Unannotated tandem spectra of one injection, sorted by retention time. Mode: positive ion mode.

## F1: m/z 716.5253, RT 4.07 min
'716.530': 100
'177.091': 16
'503.286': 6
'326.341': 5
'391.282': 5
'699.372': 4
'149.022': 2
'133.066': 2
'167.048': 1
'326.369': 1
'326.156': 1
'619.434': 1
'531.287': 1
'699.522': 1

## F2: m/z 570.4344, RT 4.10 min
'570.436': 100
'177.091': 68
'371.211': 11
'133.064': 7

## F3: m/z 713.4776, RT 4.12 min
'713.478': 100
'528.272': 41
'472.206': 24
'219.173': 24
'584.330': 11
'163.112': 10
'413.283': 6
'653.428': 5
'696.486': 3
'549.412': 3
'653.280': 2
'322.998': 2

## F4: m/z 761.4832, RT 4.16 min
'761.484': 100
'219.174': 82
'744.458': 10
'179.106': 4
'688.397': 3

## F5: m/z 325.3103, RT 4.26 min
'208.170': 100
'69.072': 64
'180.174': 63
'308.257': 55
'205.021': 45
'308.246': 27

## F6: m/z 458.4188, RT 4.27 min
'88.115': 100
'357.279': 35
'398.299': 32
'441.323': 25
'458.420': 24
'416.325': 14
'417.283': 12
'397.968': 12
'416.299': 9
'397.297': 9
'59.062': 7
'249.276': 5
'121.101': 3
'441.267': 3

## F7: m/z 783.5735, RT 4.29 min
'393.297': 100
'413.265': 69
'783.570': 15
'663.575': 14
'219.173': 10
'723.283': 7
'635.233': 7
'351.254': 5

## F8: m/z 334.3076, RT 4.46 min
'334.308': 100
'299.218': 24
'299.185': 12
'256.966': 11
'274.226': 8
'317.175': 7
'317.240': 7
'201.147': 6
'293.207': 6
'317.270': 5
'187.088': 5
'274.975': 4
'207.136': 4
'111.046': 4

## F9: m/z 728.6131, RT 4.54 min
'391.284': 100
'149.023': 27
'279.160': 11
'167.034': 11
'261.147': 5
'113.133': 3

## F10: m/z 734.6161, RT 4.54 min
'397.292': 100
'734.623': 56
'415.300': 28
'396.401': 14
'397.401': 13
'285.170': 9
'59.063': 5
'173.043': 4

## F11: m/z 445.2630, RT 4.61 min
'427.251': 100
'179.000': 17
'296.993': 13
'59.064': 8
'196.969': 4
'164.976': 3

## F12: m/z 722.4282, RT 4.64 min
'722.426': 100
'102.129': 20
'705.345': 2
'662.230': 2
'173.157': 1
'60.085': 1
'89.066': 1

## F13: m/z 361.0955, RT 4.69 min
'361.094': 100
'240.986': 34
'305.035': 26
'258.998': 20
'223.048': 14
'275.018': 13
'279.112': 13
'163.076': 11
'343.097': 11
'257.003': 10
'223.059': 9
'229.004': 8
'91.055': 8
'214.956': 7

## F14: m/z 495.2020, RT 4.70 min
'413.265': 100
'495.199': 70
'374.940': 17
'439.152': 12
'370.860': 10

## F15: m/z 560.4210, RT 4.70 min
'560.424': 100
'88.113': 26
'441.318': 18
'355.292': 5

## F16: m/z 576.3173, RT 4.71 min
'479.082': 100
'463.053': 84
'520.098': 71
'520.129': 51
'559.324': 7
'574.341': 4
'497.100': 3

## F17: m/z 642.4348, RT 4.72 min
'625.320': 100
'513.194': 14
'569.259': 12
'512.194': 10
'624.317': 6
'568.256': 6

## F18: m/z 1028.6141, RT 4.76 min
'621.308': 100
'638.334': 35
'1028.610': 11
'565.245': 8
'509.183': 4

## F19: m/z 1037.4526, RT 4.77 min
'621.308': 100
'1037.446': 65
'417.157': 27
'993.263': 16
'399.247': 16
'643.272': 14
'509.192': 12
'719.274': 11
'622.310': 11
'644.266': 10
'565.237': 10
'565.251': 7
'400.249': 7
'1022.685': 6

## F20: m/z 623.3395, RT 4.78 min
'511.191': 100
'567.252': 75
'510.188': 49
'455.129': 25
'566.251': 19
'454.127': 18
'223.052': 15
'280.118': 12
'336.179': 12
'337.182': 10
'224.054': 10
'279.115': 10
'335.177': 8
'509.183': 8

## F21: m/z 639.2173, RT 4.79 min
'622.311': 100
'510.188': 34
'566.250': 32
'509.184': 20
'621.309': 18
'565.247': 10
'454.125': 10
'453.122': 8
'336.181': 7
'279.114': 6
'335.177': 6
'223.052': 6
'280.118': 4
'272.209': 4

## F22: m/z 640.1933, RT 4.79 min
'623.316': 100
'622.311': 29
'511.191': 21
'567.253': 18
'510.188': 18
'566.250': 10
'454.124': 6
'455.129': 4
'509.183': 4
'223.051': 4
'336.180': 4
'279.114': 3

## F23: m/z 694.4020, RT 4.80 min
'694.397': 100
'579.533': 23
'621.308': 11
'74.098': 10
'692.163': 3
'509.179': 3
'565.253': 2
'565.229': 2
'579.599': 1
'407.254': 1

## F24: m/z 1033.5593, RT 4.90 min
'1033.567': 100
'643.291': 76
'413.266': 55

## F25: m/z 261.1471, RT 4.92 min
'98.975': 100
'99.979': 48
'160.040': 43
'160.004': 33
'140.008': 31
'159.001': 31
'176.999': 30
'201.033': 23
'201.015': 14
'159.042': 12
'158.993': 12
'159.032': 8
'141.000': 8
'100.006': 7

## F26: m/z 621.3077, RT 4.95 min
'621.310': 100
'565.245': 21
'509.186': 11
'535.239': 3
'453.121': 3
'377.090': 2
'591.300': 2
'335.179': 1
'321.030': 1
'279.114': 1
'117.011': 1
'223.052': 1
'271.205': 1
'433.154': 1

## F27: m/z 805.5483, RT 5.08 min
'788.518': 100
'805.546': 81
'770.510': 77
'414.271': 27
'570.354': 20
'352.187': 20
'334.178': 16
'413.271': 15
'415.271': 14
'219.173': 13
'552.344': 12
'732.447': 6
'714.430': 6
'732.477': 5

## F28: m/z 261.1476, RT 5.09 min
'98.976': 100
'158.997': 33
'140.001': 27
'160.004': 22
'201.019': 22
'97.996': 14
'141.006': 14
'159.031': 12
'99.978': 12
'141.041': 11
'160.036': 8
'201.059': 8
'201.075': 8
'177.006': 7

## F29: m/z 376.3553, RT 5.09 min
'376.355': 100
'256.965': 34
'341.303': 25
'341.239': 23
'359.318': 8
'267.274': 7
'274.974': 5
'201.151': 5
'341.260': 5
'95.087': 4
'316.007': 4
'89.064': 3
'83.086': 2
'71.090': 2

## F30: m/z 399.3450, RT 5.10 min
'338.966': 100
'256.964': 36
'199.073': 34
'299.157': 30
'299.169': 22
'274.973': 18
'382.381': 14
'356.974': 9
'129.057': 8
'255.195': 7
'101.097': 7
'180.975': 6
'399.350': 4
'83.084': 3

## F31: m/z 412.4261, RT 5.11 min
'59.063': 100
'395.393': 74
'412.429': 73
'88.111': 22
'325.281': 21
'377.376': 18
'59.088': 12
'55.058': 7
'156.140': 6
'121.102': 5
'100.110': 5
'395.257': 5
'395.357': 5
'325.191': 4

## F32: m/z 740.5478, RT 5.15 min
'740.541': 100
'88.112': 17
'350.331': 2
'350.354': 2

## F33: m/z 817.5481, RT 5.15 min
'817.542': 100
'688.395': 48
'744.457': 19
'219.173': 17
'632.336': 15
'470.228': 11
'800.513': 11
'576.273': 10
'526.289': 9
'179.105': 5
'163.112': 5
'800.538': 5
'364.186': 3
'582.352': 3

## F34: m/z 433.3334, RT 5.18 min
'433.330': 100
'416.212': 92
'149.023': 37
'127.153': 28
'85.105': 24
'141.167': 16
'289.171': 11
'71.087': 11
'57.073': 10
'135.082': 8
'271.936': 7
'120.083': 7
'289.188': 4

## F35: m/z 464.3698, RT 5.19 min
'464.367': 100
'74.099': 64
'447.343': 36
'435.328': 28
'171.137': 25
'447.128': 24
'431.094': 24
'149.047': 14
'417.306': 13
'257.260': 13
'149.026': 12
'88.114': 11
'447.099': 10
'343.023': 9

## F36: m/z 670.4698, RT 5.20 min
'653.475': 100
'385.295': 78
'653.432': 78
'519.361': 43
'653.402': 33
'119.086': 31
'670.462': 28
'239.235': 27
'653.346': 17
'519.387': 15
'373.345': 13
'501.367': 9
'135.082': 6
'367.288': 5

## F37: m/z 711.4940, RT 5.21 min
'59.063': 100
'415.210': 25

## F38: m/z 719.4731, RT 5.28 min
'219.173': 100
'702.441': 87
'719.475': 65
'496.274': 18
'646.379': 10
'413.269': 4
'203.141': 4

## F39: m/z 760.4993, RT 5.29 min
'760.491': 100
'59.062': 16
'370.275': 5
'370.306': 4
'743.359': 3
'561.416': 1
'536.174': 1
'282.046': 1

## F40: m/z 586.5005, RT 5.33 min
'586.495': 100
'88.114': 48
'569.400': 25
'425.360': 22
'413.269': 11
'397.298': 9
'425.330': 8
'327.247': 7
'533.456': 5
'509.361': 5
'355.290': 5
'383.307': 4
'481.442': 4
'411.341': 3

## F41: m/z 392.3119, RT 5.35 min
'149.023': 100
'150.026': 49
'167.034': 14
'168.038': 7
'280.162': 5
'279.158': 4
'71.087': 4

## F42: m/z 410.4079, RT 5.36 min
'393.296': 100
'150.026': 56
'410.413': 49
'149.023': 46
'151.030': 36
'59.061': 12
'393.268': 12
'281.169': 10
'352.347': 8
'262.989': 7
'168.035': 6
'113.137': 5
'59.071': 4
'169.039': 4

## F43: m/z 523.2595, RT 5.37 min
'523.258': 100
'159.080': 46
'159.020': 12
'131.084': 9
'215.082': 8
'107.051': 6
'144.059': 5
'133.067': 3
'145.062': 3
'141.069': 3
'117.070': 3
'253.119': 2
'131.049': 2
'147.078': 2

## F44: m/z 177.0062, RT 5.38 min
'98.977': 100
'149.024': 36
'54.988': 12
'91.058': 11
'158.996': 5

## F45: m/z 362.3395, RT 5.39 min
'327.251': 100
'362.340': 100
'201.148': 70
'345.252': 15
'127.114': 14
'57.074': 10
'145.120': 6
'327.208': 4
'240.985': 3
'345.188': 3
'327.301': 3
'326.248': 3

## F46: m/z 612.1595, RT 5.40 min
'355.068': 100
'612.162': 69
'281.052': 52
'297.082': 50
'223.063': 21
'299.065': 16
'373.086': 11
'207.038': 7
'404.938': 7
'549.931': 6
'487.909': 6
'595.163': 5
'267.007': 4
'299.077': 4

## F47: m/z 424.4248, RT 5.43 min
'59.064': 100
'407.390': 60
'424.426': 52
'239.144': 50
'407.342': 40
'239.170': 13
'109.108': 12
'89.059': 5
'275.972': 5
'177.108': 4

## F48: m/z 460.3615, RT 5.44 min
'299.221': 100
'327.252': 52
'355.282': 52
'271.188': 51
'460.364': 47
'127.112': 10
'443.365': 10
'363.307': 8
'299.188': 7
'57.072': 6
'425.353': 6
'355.243': 6

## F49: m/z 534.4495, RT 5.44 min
'88.113': 100
'534.450': 45
'493.234': 18
'397.044': 6

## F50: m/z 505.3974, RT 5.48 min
'505.397': 100
'59.063': 80
'470.388': 20
'470.361': 19
'117.040': 5

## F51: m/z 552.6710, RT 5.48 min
'552.674': 100
'470.342': 59
'470.323': 44
'517.493': 33
'445.108': 31
'535.515': 11
'127.039': 11
'59.059': 10
'102.131': 7
'59.066': 6
'123.116': 3

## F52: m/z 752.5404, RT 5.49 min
'752.537': 100
'735.441': 8
'391.291': 5
'102.129': 4
'100.110': 2

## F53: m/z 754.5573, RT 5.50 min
'754.559': 100
'102.127': 15
'184.072': 6
'88.115': 5
'737.406': 3

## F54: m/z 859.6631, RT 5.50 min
'859.661': 100
'413.266': 13
'469.332': 12
'184.073': 8
'841.648': 1

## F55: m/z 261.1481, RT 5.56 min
'98.976': 100
'158.994': 46
'99.979': 34
'160.001': 29
'201.066': 28
'116.985': 17
'140.003': 16
'141.002': 14
'220.017': 12
'160.041': 12
'220.053': 10
'159.031': 7
'56.970': 6
'201.027': 6

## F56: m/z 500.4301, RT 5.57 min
'500.430': 100
'325.312': 13
'483.349': 5
'216.157': 5
'465.374': 5
'101.062': 3
'465.283': 3
'102.129': 2
'74.097': 2
'156.141': 2
'440.423': 2
'483.379': 2
'358.977': 1
'374.964': 1

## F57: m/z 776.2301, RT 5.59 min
'776.231': 100
'371.100': 43
'355.070': 41
'429.087': 22
'445.117': 22
'741.189': 18
'503.106': 17
'281.050': 14
'341.019': 13
'223.064': 6
'519.140': 6
'297.081': 6
'267.000': 4
'389.111': 3

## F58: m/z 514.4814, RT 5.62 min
'88.114': 100
'514.476': 90
'353.273': 31
'325.244': 15
'353.257': 14
'415.202': 9
'355.285': 8
'327.269': 8
'247.142': 7
'391.293': 4

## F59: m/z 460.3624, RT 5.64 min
'299.219': 100
'460.359': 61
'327.252': 58
'271.192': 49
'355.284': 26
'299.193': 16
'127.115': 11
'57.071': 8
'443.293': 6
'355.240': 5
'69.044': 5
'127.130': 4
'383.315': 4
'299.184': 3

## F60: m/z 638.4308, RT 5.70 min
'621.306': 100
'638.433': 58
'88.113': 20
'509.184': 17
'565.244': 10
'453.122': 4

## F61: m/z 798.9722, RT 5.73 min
'391.283': 100
'149.024': 19
'279.158': 13
'167.035': 9
'261.150': 6

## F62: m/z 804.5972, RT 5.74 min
'220.178': 100
'219.175': 90
'221.181': 43
'787.534': 34
'222.184': 8
'731.473': 4
'414.268': 3
'413.267': 3

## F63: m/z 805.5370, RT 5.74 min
'220.178': 100
'219.174': 90
'221.181': 50
'788.531': 37
'222.184': 10
'414.271': 8
'787.524': 7
'413.278': 6
'802.968': 4
'732.471': 3

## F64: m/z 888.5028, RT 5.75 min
'806.509': 100
'888.512': 37
'610.329': 7
'871.452': 6

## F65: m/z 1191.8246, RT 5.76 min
'801.548': 100
'219.174': 20
'784.525': 10
'1191.827': 4

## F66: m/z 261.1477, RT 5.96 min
'98.975': 100
'99.979': 33
'158.995': 27
'159.032': 27
'159.999': 20
'141.005': 19
'201.027': 18
'160.037': 17
'140.002': 15
'178.007': 12
'116.987': 12
'201.063': 11
'243.176': 10
'177.046': 8

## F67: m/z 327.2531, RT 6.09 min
'327.249': 100
'57.073': 17
'215.028': 12
'127.111': 9
'168.058': 5
'251.003': 3
'251.045': 3
'233.030': 3
'152.060': 3
'77.077': 2
'77.040': 2
'127.051': 2
'224.975': 2
'215.019': 2

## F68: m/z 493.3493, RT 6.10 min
'493.346': 100
'102.129': 17
'327.246': 10
'364.185': 8
'349.230': 7
'103.131': 4
'476.293': 4
'420.229': 3
'364.167': 2
'349.256': 2
'71.084': 2
'103.086': 1
'308.113': 1
'307.103': 1

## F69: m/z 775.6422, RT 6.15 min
'717.590': 100
'184.073': 24
'775.641': 12

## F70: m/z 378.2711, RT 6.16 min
'378.273': 100
'369.267': 45
'162.945': 31
'264.266': 19
'257.973': 10
'136.934': 10
'180.957': 9
'256.962': 9
'240.031': 6
'118.921': 5
'343.213': 5
'343.243': 5
'284.967': 5
'255.981': 4

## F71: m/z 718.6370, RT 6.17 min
'184.074': 100
'185.077': 28
'700.583': 7
'716.287': 4

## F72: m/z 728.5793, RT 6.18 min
'717.588': 100
'680.496': 43
'184.073': 30
'728.573': 23
'556.507': 19

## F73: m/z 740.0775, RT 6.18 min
'680.497': 100
'556.505': 78
'681.504': 13
'740.072': 6
'557.510': 6

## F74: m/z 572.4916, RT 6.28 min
'383.313': 100
'572.490': 76
'411.349': 28
'355.283': 22
'414.270': 6
'327.252': 4
'182.188': 4

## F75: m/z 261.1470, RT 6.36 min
'98.976': 100
'99.980': 36
'160.003': 35
'159.002': 32
'201.029': 24
'141.006': 16
'139.997': 13
'173.077': 13
'160.042': 11
'160.034': 6
'159.032': 5

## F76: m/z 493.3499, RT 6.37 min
'493.350': 100
'102.128': 17
'476.299': 10
'327.256': 8
'103.088': 8
'103.132': 7
'127.111': 5
'349.227': 5
'420.229': 4
'349.243': 3
'412.095': 2
'391.287': 2
'355.279': 2
'128.001': 2

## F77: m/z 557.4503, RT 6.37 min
'557.448': 100
'59.063': 47
'167.082': 4

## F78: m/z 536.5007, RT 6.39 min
'518.496': 100
'262.254': 98
'281.052': 28
'536.506': 26
'487.379': 14
'280.265': 13
'519.122': 12
'519.407': 12
'250.259': 7
'217.080': 7
'163.112': 7
'503.123': 6
'189.093': 6
'519.232': 6

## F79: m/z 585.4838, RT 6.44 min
'585.476': 100
'59.064': 53
'508.326': 8
'195.038': 4
'413.259': 4
'149.024': 2

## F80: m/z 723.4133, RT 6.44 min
'723.411': 100
'219.175': 58
'171.082': 20
'667.343': 18
'629.374': 12
'608.578': 8
'573.305': 7
'59.066': 4
'333.189': 3
'517.263': 3
'102.127': 3
'517.239': 2
'573.327': 2

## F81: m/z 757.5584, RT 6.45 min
'757.550': 100
'579.533': 22
'413.267': 10
'179.030': 5
'698.494': 4
'367.243': 3
'367.161': 2
'574.489': 2
'580.519': 1
'610.974': 1
'487.302': 1
'59.064': 1

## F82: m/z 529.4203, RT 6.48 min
'529.420': 100
'59.063': 85
'512.467': 42
'139.125': 25
'255.268': 15
'413.264': 11
'383.982': 8
'284.265': 6
'512.408': 5
'432.293': 4
'265.263': 3
'258.253': 3
'255.230': 3

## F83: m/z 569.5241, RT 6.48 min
'569.522': 100
'59.064': 44
'553.295': 31
'487.219': 22
'224.992': 22
'307.062': 19
'471.214': 18
'389.143': 17
'471.235': 11
'321.088': 9
'405.138': 8
'389.131': 7
'489.245': 6
'449.208': 5

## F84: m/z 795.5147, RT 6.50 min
'579.534': 100
'795.511': 26
'778.557': 13

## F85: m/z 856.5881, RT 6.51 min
'856.584': 100
'796.500': 12
'601.501': 10
'796.539': 9
'756.570': 9
'59.064': 7
'793.281': 6
'761.530': 6
'580.534': 5
'761.497': 3

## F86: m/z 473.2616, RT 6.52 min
'413.266': 100
'473.258': 60
'59.064': 28
'414.276': 22
'227.180': 12
'83.060': 8
'222.901': 8
'222.796': 4

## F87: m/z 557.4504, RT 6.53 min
'59.064': 100
'301.145': 12
'413.284': 11
'311.294': 9
'279.096': 9
'133.084': 6

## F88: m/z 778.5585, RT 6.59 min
'579.533': 100
'743.627': 10
'356.062': 4
'718.329': 4

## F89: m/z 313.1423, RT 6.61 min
'91.055': 100
'149.022': 83
'205.089': 31
'59.065': 16
'88.119': 9

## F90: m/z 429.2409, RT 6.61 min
'429.236': 100
'321.208': 12
'295.199': 9
'340.943': 3
'59.062': 1

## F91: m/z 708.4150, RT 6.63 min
'708.414': 100
'667.237': 34
'88.112': 16
'651.207': 5
'691.511': 2
'579.533': 1

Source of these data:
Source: Homo sapiens
Run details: material: vitreous body; clinical group: epiretinal membrane; method: positive mode
Title: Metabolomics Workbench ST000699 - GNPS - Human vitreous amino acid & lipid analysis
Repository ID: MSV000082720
